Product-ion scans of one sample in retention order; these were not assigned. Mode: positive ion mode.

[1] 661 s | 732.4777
687.1531,999;686.8163,819;687.4880,618;687.8192,342;175.1376,239;482.3249,237;438.7964,218;679.4764,208;438.2964,197;117.0925,180;467.3232,178;395.2577,176;424.7894,174;186.1292,170;380.2557,170;172.1138,167;389.2613,158;447.2989,158;540.3691,157;373.2449,151;496.3450,138;366.2360,137

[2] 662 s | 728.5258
687.1566,999;686.8181,921;687.4876,386;389.2679,373;419.2697,342;175.1373,325;453.8055,317;496.8437,278;395.2561,273;511.3547,265;547.3805,261;540.8640,233;467.3214,225;482.3223,225;371.2500,222;172.1105,220;361.2273,209;380.2570,206;489.3407,194;598.4186,192;663.4658,192;115.0778,189

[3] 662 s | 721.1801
721.1789,999;701.4999,158;701.8297,109;719.2557,67;157.1268,57;686.2193,53;429.2879,52;373.2563,52;613.4097,52;186.1317,51;621.4451,50;431.2875,48;467.3041,48;115.0778,43;460.2940,43;409.2714,41;642.6120,40;718.4858,40;313.2124,39;433.2853,39;402.2739,38;351.2277,38

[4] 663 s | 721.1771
721.1776,999;375.2453,70;701.8404,68;460.3115,60;496.8387,54;438.2980,52;431.2903,50;175.1384,46;701.4897,46;433.2835,46;402.7881,44;447.3021,43;389.2679,43;685.4824,41;702.1595,40;467.3229,39;491.3265,39;186.1282,37;605.4150,37;409.1680,36;663.4573,35;373.2514,32

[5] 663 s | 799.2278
799.2288,999;686.8204,346;750.5209,326;750.8606,320;735.5139,251;687.1654,152;590.3990,131;750.1868,131;79.0565,127;252.1730,125;750.1974,125;706.5092,121;317.2139,120;548.3953,116;688.1599,116;687.4874,114;97.0697,112;751.2030,109;796.5724,109;186.1384,102;496.3517,101;606.3884,99

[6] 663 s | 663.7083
663.7074,999;533.3648,429;454.3012,284;635.4281,232;144.0803,225;569.9008,225;337.7243,194;563.3715,194;623.1273,192;629.4007,192;504.3322,189;569.4026,185;597.1276,185;438.2979,182;660.9583,182;662.1344,182;279.1558,180;404.3047,180;570.3670,180;648.9160,180;487.3467,175;505.3409,173

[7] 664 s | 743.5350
687.1531,999;686.8215,772;687.4901,659;721.1691,585;687.8198,471;721.5175,394;720.8497,319;447.3161,211;504.3383,211;621.4334,193;475.3212,192;466.3139,190;688.1614,188;695.4598,188;313.2079,183;366.2329,181;735.1006,179;721.8422,177;741.5266,174;402.2663,166;460.3210,166;561.3658,165

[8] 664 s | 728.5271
686.8181,999;687.1622,525;117.0955,497;482.3243,379;453.8043,323;496.3404,318;386.2511,288;419.2753,287;453.3063,281;115.0802,261;255.1637,259;373.2406,257;409.2729,254;447.3115,252;477.3152,252;706.5026,250;361.2324,245;395.7638,243;687.4866,231;460.8159,229;525.8673,226;331.2172,224

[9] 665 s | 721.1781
721.1766,999;460.3135,49;438.2959,37;447.3054,35;175.1386,29;467.3232,29;402.2710,29;389.2625,26;549.3742,26;518.3549,25;431.2888,25;665.4539,24;429.2958,23;489.3338,23;702.1754,23;371.2470,23;547.3758,23;679.4772,20;322.7150,18;380.2552,18;351.2418,17;460.8100,17

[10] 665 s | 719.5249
117.0942,999;431.2903,854;351.2389,645;491.3328,632;433.2874,630;438.2993,625;505.3487,600;489.3299,586;563.3892,532;460.3105,526;375.2441,507;467.3267,500;179.1204,480;547.3826,470;496.8445,460;389.2591,450;402.2681,428;518.8540,428;525.3682,423;607.4198,418;679.4798,409;549.3679,406

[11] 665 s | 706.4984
706.5018,999;686.8192,418;687.1508,337;687.4896,121;409.2762,117;117.0947,108;439.3074,99;467.3319,90;496.8380,90;679.4823,86;447.3088,78;115.0833,77;703.1616,74;554.3810,74;619.4149,63;389.2621,62;380.2530,59;525.3668,58;496.3401,54;704.7589,54;583.4142,54;680.3981,53

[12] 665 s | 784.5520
784.5525,999;735.8531,295;736.1873,231;526.3527,106;720.8382,85;687.1532,78;540.3708,71;735.5234,67;373.7561,61;491.3359,60;467.3147,58;736.5281,57;687.4775,54;604.4219,51;737.5214,50;613.9288,49;433.2847,48;179.1293,48;381.2602,47;563.3939,47;117.0934,46;779.6450,46

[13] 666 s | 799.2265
799.2306,999;686.8178,130;687.1592,106;391.2339,104;751.1985,100;613.9211,100;723.4977,98;351.2430,96;721.1803,84;519.3602,82;750.5228,81;583.4059,79;525.8683,78;365.7527,75;467.8283,75;720.8425,74;750.2000,74;774.8746,71;477.3055,69;468.8152,66;687.5019,66;89.0775,65

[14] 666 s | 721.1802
721.1802,999;460.3152,40;402.2682,35;518.3553,32;447.3086,27;505.3455,27;179.1213,26;438.3040,24;433.2895,24;431.7956,23;438.8035,23;431.2926,21;563.3953,21;389.2648,20;467.3257,20;175.1359,19;460.8119,18;375.2452,18;491.3334,18;489.3318,18;679.4805,17;117.0946,17

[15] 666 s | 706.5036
706.5029,999;686.8151,261;687.1591,118;447.3028,72;467.3251,72;525.3636,63;505.3497,54;687.4874,52;679.4901,50;186.1272,49;409.2745,49;612.4274,47;351.2382,47;524.8589,46;525.8668,44;496.3431,41;273.1958,41;117.0925,40;438.3000,39;380.7595,37;342.7286,35;621.4363,32

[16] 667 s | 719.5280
438.2972,999;496.3416,702;460.3159,679;679.4796,667;518.3604,644;505.3464,581;563.3966,568;402.2704,564;373.2469,550;467.3214,548;117.0935,544;496.8470,537;716.1728,525;431.2898,521;447.3033,492;438.8006,486;489.3341,482;115.0798,447;621.4379,447;409.2783,445;583.4019,427;489.8266,425

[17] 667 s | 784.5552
784.5541,999;736.1848,152;735.5134,97;736.5258,73;736.8503,72;175.1390,60;687.1492,55;475.8175,52;417.2633,51;438.2861,50;429.2918,49;721.1882,48;468.3209,46;737.5346,45;447.3166,45;720.8470,45;460.3193,44;526.3640,44;313.2192,43;641.4678,43;445.2859,42;511.3460,42

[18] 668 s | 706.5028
706.5037,999;686.8184,71;380.2540,67;467.3191,66;409.2746,65;447.3041,48;505.3480,45;467.8244,45;687.1562,44;438.2993,41;687.4892,40;563.3873,38;409.7805,37;117.0925,37;175.1376,36;496.3422,36;438.8034,35;496.8460,35;389.2574,34;157.1037,30;215.1488,30;351.2314,28

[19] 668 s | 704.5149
679.4845,999;701.4991,997;115.0795,863;447.3073,805;389.2622,775;496.3438,763;702.1578,700;380.2557,679;409.2792,663;701.8243,633;438.3012,625;467.8229,583;554.3866,570;505.3495,565;117.0938,551;467.3231,509;331.2198,469;496.8414,469;313.2079,467;621.4384,464;233.1804,460;525.3666,458

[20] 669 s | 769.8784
769.8801,999;721.1826,163;721.5132,146;720.8488,110;447.2995,78;721.8517,77;598.4182,57;722.1665,57;753.5186,53;563.3846,53;533.3648,52;446.7994,51;496.8473,51;417.2792,48;467.3227,47;562.3857,46;525.8761,45;706.1606,45;506.3576,44;546.3731,43;496.3379,42;402.2749,41

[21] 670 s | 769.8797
769.8785,999;721.5181,160;720.8372,121;721.1803,120;721.8462,92;409.2761,71;446.3004,66;489.3365,40;723.5068,39;458.3067,39;351.2457,38;579.3797,38;505.3456,37;403.2709,36;533.3621,36;562.3781,36;197.1178,35;489.8367,35;504.3390,35;518.3488,35;706.1581,35;321.2034,35

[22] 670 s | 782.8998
735.8548,999;735.5135,974;409.2797,961;736.1727,884;706.4980,829;706.1661,765;563.3922,672;388.2589,629;526.3572,620;467.8182,595;739.5031,574;505.3499,557;380.2508,519;400.2664,515;554.3750,515;721.5214,506;554.8726,501;410.2781,497;99.0821,489;779.8572,485;389.2602,468;351.2371,459

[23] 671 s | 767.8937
721.1824,999;721.5157,571;720.8442,552;721.8490,307;446.3006,270;579.3843,267;764.8774,248;380.2473,247;431.7986,244;496.3455,230;533.8674,228;389.2578,212;453.3047,211;475.3159,211;359.2377,210;549.3818,210;466.3131,208;409.2763,207;765.1948,201;186.1321,195;438.2955,195;620.4281,194

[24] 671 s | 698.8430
447.3047,999;409.2779,823;496.8438,749;117.0940,629;438.2972,534;371.2494,482;496.3441,438;380.2546,420;525.8660,416;175.1396,410;525.3666,409;679.4724,409;467.3250,407;505.3522,393;331.2249,385;389.2614,383;438.7996,366;291.2318,325;554.8851,294;342.2297,290;563.3919,285;503.3299,283

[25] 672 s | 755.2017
755.2026,999;707.1666,181;707.4975,171;706.8369,170;706.4973,150;706.1755,132;482.3282,115;735.8557,113;735.5250,106;495.3495,80;233.1812,79;709.4973,73;89.0684,71;583.4510,65;337.2124,64;431.2963,61;453.3071,61;511.8440,61;409.2899,60;751.2093,56;438.8092,53;489.8315,53

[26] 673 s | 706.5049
706.5051,999;438.3010,36;467.3239,33;409.2786,31;380.2562,30;505.3547,30;525.3637,29;679.4821,27;447.3063,26;496.3453,26;389.2637,25;496.8472,25;563.3914,22;621.4384,20;409.7801,19;215.1514,15;186.1300,15;331.2201,15;380.7585,14;371.2493,14;313.2108,14;622.4434,13

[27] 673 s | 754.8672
754.8698,999;706.5062,330;706.8334,308;706.1723,257;707.1651,250;496.3442,100;117.0970,95;371.2570,87;438.2979,79;402.2651,74;453.3051,71;707.8390,69;409.2740,68;505.3503,68;563.3934,67;710.5012,67;481.3201,65;707.5073,63;233.1822,62;674.6981,61;621.4359,60;709.4843,57

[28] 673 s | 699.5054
467.3225,999;438.2985,942;447.3032,803;438.8018,621;505.3495,602;563.3914,580;351.2350,533;496.8464,524;409.7785,514;525.3721,510;467.8202,484;389.2645,471;117.0952,431;351.7357,427;380.2542,422;621.4432,408;371.2504,385;175.1385,369;313.2103,367;497.3511,358;496.3405,344;157.1097,339

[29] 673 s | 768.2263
720.8433,999;721.5137,859;721.1786,568;721.8428,395;446.3014,373;562.3869,373;313.2107,368;175.1395,364;447.3030,335;504.3363,335;417.2801,332;496.3444,327;409.2787,311;388.2584,301;438.3006,291;117.0935,260;563.4061,250;621.4330,248;482.3320,246;89.0628,245;389.2653,234;395.2652,233

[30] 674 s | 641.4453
641.4381,999;607.4434,174;639.3638,161;418.2755,155;604.1895,151;454.3053,150;540.8581,150;639.4595,150;366.9260,142;460.2995,142;624.4203,142;157.1253,138;407.3017,129;512.3300,129;591.4118,129;637.9955,129;314.2231,127;581.3956,127;547.3799,125;576.9003,125;620.9279,125;232.1196,123

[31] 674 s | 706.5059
706.5062,999;438.3009,44;409.2787,41;447.3069,39;467.3229,36;380.2597,32;621.4382,32;496.3428,27;389.2644,25;563.3957,24;505.3520,22;351.2333,22;679.4837,19;554.3854,18;525.3665,18;313.2091,17;409.7806,17;467.8231,17;438.8034,17;496.8457,15;331.2200,14;583.4150,14

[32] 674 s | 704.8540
438.3007,999;380.2571,940;467.3239,939;409.2798,909;679.4834,907;563.3962,848;447.3076,845;505.3529,802;496.3454,717;525.3655,682;621.4385,675;389.2608,673;117.0944,646;467.8258,568;496.8476,545;438.8053,492;554.3858,481;186.1294,442;157.1067,422;680.4837,395;351.2350,373;371.2527,365

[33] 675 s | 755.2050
755.2054,999;706.5002,137;706.8419,127;706.1688,122;707.5072,73;707.8436,64;707.1751,62;453.8098,47;447.3081,44;395.2618,43;409.2769,35;433.2949,34;424.2926,31;505.3546,31;511.3581,31;453.3095,30;545.3870,30;366.2500,30;707.2343,30;497.3407,29;389.2581,29;87.0491,27

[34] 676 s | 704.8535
409.2794,999;438.3004,968;389.2616,934;496.3445,793;447.3073,787;505.3503,755;467.3228,735;621.4371,696;679.4808,689;380.2575,654;438.8007,637;563.3923,569;467.8223,486;409.7797,436;380.7581,431;525.3656,423;175.1389,422;117.0941,399;233.1823,394;680.4792,366;351.2379,356;186.1305,355

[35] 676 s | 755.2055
755.2036,999;706.1667,122;706.5049,121;706.8430,105;511.3520,48;424.2843,42;707.1782,40;707.5046,35;467.3199,30;707.8433,29;351.2380,28;419.2788,27;540.8743,27;117.0922,27;409.7961,27;205.1458,26;366.7360,25;510.3382,25;554.8951,25;525.3663,25;473.3159,24;273.7019,23

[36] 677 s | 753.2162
706.1686,999;706.5048,936;706.8397,605;707.1769,249;482.3303,216;438.3036,209;424.2859,199;679.4795,199;409.2769,165;540.3738,156;438.8039,150;447.3087,150;511.3560,150;233.1792,148;337.2151,144;380.2550,141;419.2729,138;366.2430,122;453.3040,122;361.2310,119;737.5277,115;525.3791,111

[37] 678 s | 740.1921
740.1948,999;438.8011,99;431.2943,71;313.2148,69;389.2591,68;721.5229,67;342.2273,62;621.4326,61;549.3759,59;175.1376,58;108.0891,57;576.8966,57;720.8405,56;490.3379,54;295.2121,51;375.2459,50;489.3362,50;150.1036,50;554.3880,50;518.3553,49;738.1365,49;738.5125,49

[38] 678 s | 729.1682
706.5029,999;706.1722,809;707.1702,466;706.8412,429;725.8504,242;726.1901,159;725.5077,154;707.5105,126;460.8072,120;707.8552,102;706.6722,99;373.2422,88;704.8727,83;708.9355,82;726.5220,80;726.8602,79;331.2542,78;496.3432,75;518.8627,73;117.0980,72;641.1035,72;689.2196,72

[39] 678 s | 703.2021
496.3425,999;525.3643,964;447.3074,944;409.2804,887;438.3019,878;467.3226,845;621.4396,818;505.3519,766;389.2649,764;380.2571,739;679.4824,719;563.3970,639;438.8026,630;467.8251,608;313.2063,501;186.1302,482;525.8678,467;371.2552,446;117.0961,444;380.7579,440;496.8507,401;680.4820,398

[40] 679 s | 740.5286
740.5279,999;447.2993,73;525.3626,72;117.0951,68;433.2913,62;723.5071,55;489.3297,52;737.5172,52;402.2680,52;721.5128,51;431.2990,51;505.3546,50;467.8280,48;467.3211,47;215.1543,44;351.7424,43;460.8224,42;621.4461,42;518.3527,40;720.8438,40;389.2693,39;554.3931,38

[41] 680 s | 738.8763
186.1311,999;576.4018,646;373.2591,617;389.2672,592;525.3651,592;665.4758,582;438.2985,573;723.5115,563;554.3901,560;467.3219,516;563.3930,516;621.4390,468;179.1204,465;491.3386,461;518.8548,458;605.4291,452;583.4078,449;402.2682,445;679.4825,445;518.3583,442;175.1375,439;433.2812,433

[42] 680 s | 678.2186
678.2222,999;345.2163,339;490.0040,339;465.3057,326;621.9197,326;460.3104,309;179.1195,288;562.3970,268;102.9889,258;607.4247,243;455.6561,233;657.4350,228;470.3296,218;645.1973,218;410.9323,212;411.2799,212;238.1527,205;352.7329,205;519.3414,202;393.2468,200;616.0934,200;512.3431,197

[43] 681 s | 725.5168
725.5170,999;706.5047,441;706.1721,252;438.3036,177;707.1752,147;496.8419,125;409.7851,120;563.3900,115;721.8414,98;525.3657,89;409.2776,81;706.8376,79;487.3411,77;711.2667,69;99.0840,67;313.2050,62;371.2571,62;331.2254,60;707.0262,60;79.0676,60;723.5267,60;447.3032,58

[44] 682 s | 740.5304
740.5306,999;737.5228,45;489.3359,44;547.3809,42;505.3485,41;518.3576,34;489.8396,34;467.3202,33;402.2694,32;525.3718,30;438.3042,30;389.2631,29;409.2835,29;460.8241,29;117.0939,27;621.4324,26;373.2498,25;679.4925,25;433.2920,23;549.3740,22;344.2258,22;317.2084,21

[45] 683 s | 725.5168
725.5187,999;706.1747,130;409.2818,84;496.3449,78;706.5046,75;467.3206,65;706.8459,65;438.2953,58;679.4982,57;466.3176,49;380.2531,48;371.2490,45;447.3108,44;157.1288,44;437.2842,42;621.4381,42;467.8256,40;721.8506,38;707.1743,37;563.3892,36;525.3662,36;583.4185,35

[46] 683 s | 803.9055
803.9036,999;755.5292,201;755.2030,120;467.3171,110;739.5193,81;706.5173,79;706.1782,75;642.9453,68;754.8666,68;740.1807,68;87.0483,66;248.8362,62;799.2582,62;801.5501,60;797.5472,59;564.3984,58;755.8685,58;455.4786,57;175.1352,56;482.3208,56;395.2661,54;564.5779,54

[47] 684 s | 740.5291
740.5302,999;467.3233,33;460.8171,32;438.2994,32;447.3138,31;380.2592,23;518.3599,23;489.3351,22;496.3421,21;491.3356,20;467.8252,19;175.1376,19;621.4352,18;375.2483,17;402.2686,17;117.0932,17;547.3813,17;371.2527,16;433.2912,16;583.4126,15;525.3671,15;489.8390,15

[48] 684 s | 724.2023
389.2625,999;438.2996,842;496.3460,763;380.2597,670;554.3881,656;721.1790,654;721.5200,609;467.3212,603;175.1396,601;409.2746,526;447.3131,510;679.4773,435;313.2043,410;505.3491,386;157.1053,380;563.3972,378;621.4457,376;720.8465,376;409.7866,361;467.8250,361;115.0769,353;496.8451,345

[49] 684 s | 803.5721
803.5677,999;754.8718,235;755.1907,172;755.2267,162;330.2044,161;439.2910,158;725.8583,157;117.0974,147;438.3044,146;725.5155,139;453.3111,136;740.1881,127;389.2674,126;468.3110,125;755.8842,123;507.3265,115;497.3495,108;375.2448,107;441.2884,94;737.5238,93;359.7387,91;467.3241,88

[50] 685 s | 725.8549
725.8544,999;467.3223,40;438.2997,39;409.2815,36;389.2646,34;525.3658,34;563.3905,32;380.2582,31;679.4813,30;447.3067,28;175.1385,24;313.2086,23;706.5014,23;505.3517,21;186.1276,20;117.0943,19;554.8862,19;496.3495,18;438.8051,18;621.4389,18;157.1070,17;583.4069,17

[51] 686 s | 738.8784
489.3405,999;460.8167,658;409.2773,627;117.0930,584;431.2890,574;375.2494,535;380.2588,533;621.4396,531;447.3084,499;496.3418,486;547.3807,474;438.3027,460;607.4178,450;723.5073,447;505.3527,409;433.2912,390;430.2850,382;438.8088,378;518.3600,376;157.1060,374;197.1247,362;186.1332,360

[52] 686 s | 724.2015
467.3224,999;409.2787,973;380.2532,775;438.2991,762;679.4783,654;447.3126,618;554.8870,533;389.2625,514;496.8494,502;117.0955,497;175.1373,491;409.7807,490;563.3966,485;186.1308,469;525.8675,409;438.8012,373;331.2186,362;525.3683,362;380.7613,352;621.4401,350;496.3407,335;313.2087,321

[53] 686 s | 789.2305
789.2287,999;740.8646,210;740.5361,147;679.4845,124;388.2530,122;740.5262,100;741.1953,83;562.3831,83;740.1948,82;380.2540,79;725.5045,78;446.2964,74;186.1288,72;446.8033,72;467.3245,69;640.4506,64;726.5123,64;347.2108,61;158.9703,58;741.9833,54;389.2509,51;117.0977,50

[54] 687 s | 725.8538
725.8547,999;438.3029,67;467.3258,41;409.2793,40;505.3499,39;496.8448,38;447.3077,37;117.0947,37;554.3857,36;389.2619,28;380.2582,27;496.3430,26;679.4784,25;380.7602,24;438.8011,24;175.1400,23;467.8235,23;622.4421,23;563.3931,23;371.2490,21;429.2957,18;525.3664,18

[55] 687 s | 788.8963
788.8951,999;740.1899,302;740.5253,249;740.8618,155;496.3450,103;475.3257,93;741.2007,90;482.3205,83;438.7943,82;133.0952,75;562.4020,71;446.2932,69;388.2564,68;533.8624,66;438.3050,66;534.3600,62;313.2203,62;652.4583,60;467.3238,57;725.5201,57;417.2817,57;389.2615,56

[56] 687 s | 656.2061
656.2076,999;583.4246,281;562.3880,168;374.1709,156;407.2694,156;411.2544,156;639.4188,154;346.2295,152;101.1032,150;598.4093,150;255.1634,148;554.9074,148;618.8604,148;598.8228,146;620.4421,146;293.8000,144;418.3456,144;453.0843,144;472.9490,144;525.8727,144;149.0971,142;537.3447,142

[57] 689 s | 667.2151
667.2138,999;547.3675,706;525.3682,644;467.8242,591;158.9692,476;460.3307,432;102.0712,427;157.1358,413;389.2645,399;519.8516,399;598.4073,394;436.9563,389;591.3960,389;471.3039,379;525.8702,379;117.0977,365;292.1773,365;584.0683,355;421.9485,351;479.9883,346;273.2045,341;384.8604,341

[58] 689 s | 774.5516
774.5560,999;725.8488,387;725.5220,366;726.1898,345;726.5202,188;726.8575,133;482.3270,127;467.8296,111;395.2559,110;727.2001,104;755.1863,102;310.0692,99;342.7321,88;419.2902,81;496.3410,81;313.2104,75;321.2085,72;737.5821,72;438.3092,68;706.8585,67;756.2447,66;183.0740,64

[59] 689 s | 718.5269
409.2784,999;467.3250,948;438.8004,757;389.2627,632;351.2355,604;496.3485,600;438.3022,579;409.7775,542;525.3607,542;380.2569,489;447.3018,411;342.2369,381;186.1277,374;621.4398,374;555.3956,371;467.8188,362;331.2240,351;583.4119,337;291.2257,330;563.3955,325;574.4130,325;380.7578,321

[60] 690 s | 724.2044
409.2792,999;496.3464,907;467.3259,761;447.3075,726;438.3040,559;380.2564,506;389.2654,469;525.3736,464;117.0955,452;621.4415,443;554.3908,438;409.7842,426;563.3978,414;505.3519,407;679.4847,402;467.8289,388;313.2106,381;351.2402,353;371.2527,318;157.1083,288;380.7562,273;554.8879,273

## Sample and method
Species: Mus musculus
Instrument: maXis
Sample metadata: time: day after treatment: d12; method: C18 reverse phase, positive ESI LC-MS/MS; treatment stage: Post-treatment; treatment: drinking water only (control); material: feces
